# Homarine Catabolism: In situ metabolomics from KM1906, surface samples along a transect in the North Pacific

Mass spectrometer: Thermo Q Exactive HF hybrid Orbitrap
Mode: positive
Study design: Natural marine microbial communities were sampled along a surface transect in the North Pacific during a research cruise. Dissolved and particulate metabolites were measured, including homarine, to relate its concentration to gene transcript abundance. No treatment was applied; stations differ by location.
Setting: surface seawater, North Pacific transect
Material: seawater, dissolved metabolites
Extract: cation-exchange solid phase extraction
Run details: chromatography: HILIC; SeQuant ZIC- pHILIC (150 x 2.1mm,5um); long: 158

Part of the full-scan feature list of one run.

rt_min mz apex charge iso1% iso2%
13.54 97.992 2.7e5 - - -
13.59 400.888 2.4e5 - - -
13.59 123.041 1.4e5 1 11 -
13.59 474.894 1.0e5 1 30 24
13.68 61.040 2.8e5 - - -
13.72 75.100 1.3e5 - - -
13.73 322.910 8.2e4 - - -
13.78 61.040 2.5e5 - - -
13.83 92.037 2.9e5 - - -
13.86 100.076 2.0e5 - - -
13.87 246.965 3.2e5 1 8 5
13.87 75.100 1.3e5 - - -
13.90 97.992 2.4e5 - - -
13.92 61.040 2.8e5 - - -
13.92 95.050 1.7e5 - - -
13.95 287.991 1.9e5 1 11 -
13.95 268.947 8.6e4 - - -
13.97 98.072 1.8e5 - - -
13.97 111.092 1.3e5 - - -
13.97 86.061 1.1e5 - - -
14.01 100.076 1.8e5 - - -
14.11 60.045 9.4e4 - - -
14.20 119.069 1.9e5 - - -
14.22 164.921 3.6e5 - - -
14.25 142.939 6.2e5 - - -
14.25 262.888 4.0e5 - - -
14.25 183.965 1.3e5 - - -
14.25 111.092 1.2e5 - - -
14.25 382.837 9.7e4 - - -
14.26 95.050 1.8e5 - - -
14.26 257.933 1.6e5 - - -
14.33 482.965 1.1e5 - - -
14.34 92.037 3.0e5 - - -
14.34 597.959 1.1e5 - - -
14.34 712.953 9.7e4 - - -
14.37 98.072 1.6e5 1 6 -
14.42 363.016 2.1e5 - - -
14.43 822.992 1.0e5 1 37 37
14.45 133.028 1.1e6 - - -
14.45 248.022 5.7e5 - - -
14.45 478.010 1.8e5 1 7 18
14.45 230.995 1.5e5 - - -
14.47 593.004 2.2e5 1 12 25
14.47 707.998 1.9e5 1 23 -
14.47 111.092 1.2e5 - - -
14.55 61.040 3.1e5 - - -
14.55 367.971 1.0e5 - - -
14.58 137.983 2.5e5 - - -
14.58 95.050 2.0e5 - - -
14.59 252.977 2.0e5 - - -
14.61 100.076 2.1e5 - - -
14.61 257.933 1.6e5 - - -
14.63 262.888 3.8e5 - - -
14.63 183.965 1.5e5 - - -
14.63 220.916 1.1e5 - - -
14.63 382.837 9.1e4 - - -
14.63 260.001 8.2e4 - - -
14.64 142.939 6.3e5 - - -
14.67 164.921 4.0e5 - - -
14.69 64.017 1.4e5 - - -
14.82 97.992 2.7e5 - - -
15.08 341.104 1.3e5 - - -
15.13 272.970 1.3e5 - - -
15.16 136.022 9.0e4 - - -
15.18 119.069 1.9e5 - - -
15.21 100.076 2.0e5 - - -
15.26 92.037 2.6e5 - - -
15.29 95.050 1.8e5 - - -
15.37 61.040 3.3e5 - - -
15.56 97.992 2.5e5 - - -
15.56 400.888 2.2e5 - - -
15.56 391.961 1.1e5 - - -
15.59 112.062 3.7e5 - - -
15.59 72.081 2.9e5 - - -
15.59 95.061 1.4e5 - - -
15.59 96.056 1.1e5 - - -
15.59 97.040 1.1e5 - - -
15.59 120.056 8.4e4 - - -
15.60 141.001 4.1e5 - - -
15.60 100.076 2.6e5 1 7 -
15.60 95.050 2.6e5 - - -
15.60 98.072 2.0e5 - - -
15.60 212.074 2.0e5 1 11 -
15.60 75.100 1.4e5 - - -
15.60 96.045 9.1e4 - - -
15.60 85.051 9.0e4 - - -
15.67 92.037 2.6e5 - - -
15.73 86.061 1.1e5 - - -
15.76 396.916 1.7e5 - - -
15.82 62.982 2.7e5 - - -
15.82 72.081 1.8e5 - - -
15.90 75.100 1.4e5 - - -
15.93 61.040 3.0e5 - - -
15.93 92.037 2.5e5 - - -
15.96 97.992 2.7e5 - - -
16.03 61.040 3.1e5 - - -
16.17 92.037 2.4e5 - - -
16.17 474.894 8.2e4 - - -
16.29 61.040 3.3e5 - - -
16.34 322.910 9.3e4 - - -
16.40 95.050 2.1e5 - - -
16.54 124.087 2.2e5 - - -
16.62 97.992 2.8e5 - - -
16.67 95.050 2.0e5 - - -
16.73 95.050 2.5e5 - - -
16.75 92.037 2.1e5 - - -
16.97 95.050 2.4e5 - - -
17.08 61.040 3.7e5 - - -
17.09 97.992 2.9e5 - - -
17.18 95.050 2.4e5 - - -
17.23 119.069 2.0e5 - - -
17.23 144.928 9.6e4 - - -
17.28 92.037 2.2e5 - - -
17.47 72.081 2.6e5 1 5 -
17.48 95.050 3.3e5 - - -
17.48 112.062 2.6e5 - - -
17.48 95.061 1.1e5 - - -
17.48 85.052 7.9e4 - - -
17.50 100.076 2.6e5 - - -
17.50 92.037 2.2e5 - - -
17.50 212.074 1.8e5 - - -
17.50 278.903 9.7e4 - - -
17.50 168.946 8.9e4 - - -
17.50 96.045 8.8e4 - - -
17.50 234.918 8.0e4 - - -
17.58 75.100 1.4e5 - - -
17.58 162.929 1.1e5 - - -
17.59 128.954 1.2e6 - - -
17.61 202.922 1.2e5 - - -
17.62 97.992 2.9e5 - - -
17.65 61.040 3.5e5 - - -
17.75 307.946 1.3e5 - - -
17.76 95.050 3.2e5 - - -
17.78 325.897 2.5e5 - - -
17.78 98.072 1.8e5 - - -
17.79 279.915 4.2e5 - - -
17.79 347.879 9.6e4 - - -
17.81 335.910 1.6e5 - - -
17.82 257.933 6.1e6 1 0 2
17.82 262.888 2.0e6 - - -
17.82 524.770 2.6e5 - - -
17.82 360.906 1.6e5 - - -
17.82 111.092 1.5e5 - - -
17.82 541.796 1.3e5 - - -
17.82 502.787 8.5e4 - - -
17.84 274.959 7.2e5 - - -
17.84 514.859 6.7e5 1 2 4
17.84 519.814 4.8e5 - - -
17.84 303.915 1.2e5 - - -
17.84 497.832 1.0e5 - - -
17.85 776.740 8.5e4 - - -
17.87 61.040 3.9e5 - - -
17.87 536.841 9.9e4 - - -
17.88 546.752 1.9e5 - - -
17.90 284.870 9.3e5 - - -
17.90 340.866 1.4e5 - - -
17.90 362.848 1.0e5 - - -
17.95 306.852 2.9e5 - - -
17.96 328.834 9.0e4 - - -
17.99 97.992 2.7e5 - - -
18.34 364.837 1.6e5 - - -
18.34 354.926 1.1e5 - - -
18.36 337.899 4.1e5 - - -
18.36 95.050 3.1e5 - - -
18.36 342.855 1.8e5 - - -
18.36 112.062 1.8e5 - - -
18.36 386.818 9.0e4 - - -
18.37 98.072 1.7e5 - - -
18.37 359.881 8.3e4 - - -
18.64 97.992 3.1e5 - - -
19.01 112.062 1.0e5 - - -
19.03 119.069 2.3e5 - - -
19.32 97.992 3.3e5 - - -
19.34 124.087 1.9e5 - - -
19.82 75.056 3.6e5 - - -
19.82 113.108 2.7e5 - - -
19.82 119.069 2.6e5 - - -
19.82 100.076 2.5e5 - - -
19.82 112.062 2.0e5 - - -
19.84 98.072 1.8e5 - - -
19.87 136.022 9.5e4 - - -
19.91 113.108 2.5e5 - - -
19.91 124.087 1.8e5 - - -
19.93 92.037 1.8e5 - - -
20.35 62.982 4.1e5 - - -
20.38 100.076 2.0e5 - - -
20.42 119.069 2.6e5 - - -
20.55 97.992 3.6e5 - - -
20.55 96.958 1.1e5 - - -
20.66 119.069 2.5e5 - - -
20.69 100.076 2.1e5 - - -
20.69 112.062 1.6e5 - - -
20.70 396.916 1.4e5 - - -
20.70 236.072 1.2e5 - - -
20.73 62.061 3.3e5 - - -
20.75 142.948 1.1e5 - - -
20.76 100.076 2.1e5 - - -
20.76 177.055 7.8e4 - - -
20.78 88.076 3.6e5 - - -
20.78 100.113 9.7e4 - - -
20.78 229.073 9.1e4 - - -
20.83 60.045 2.2e5 - - -
20.84 100.076 2.2e5 1 7 -
20.96 100.076 2.1e5 - - -
21.12 219.048 7.9e4 - - -
21.49 119.069 2.5e5 - - -
21.86 72.081 1.3e5 - - -
21.93 124.087 1.5e5 - - -
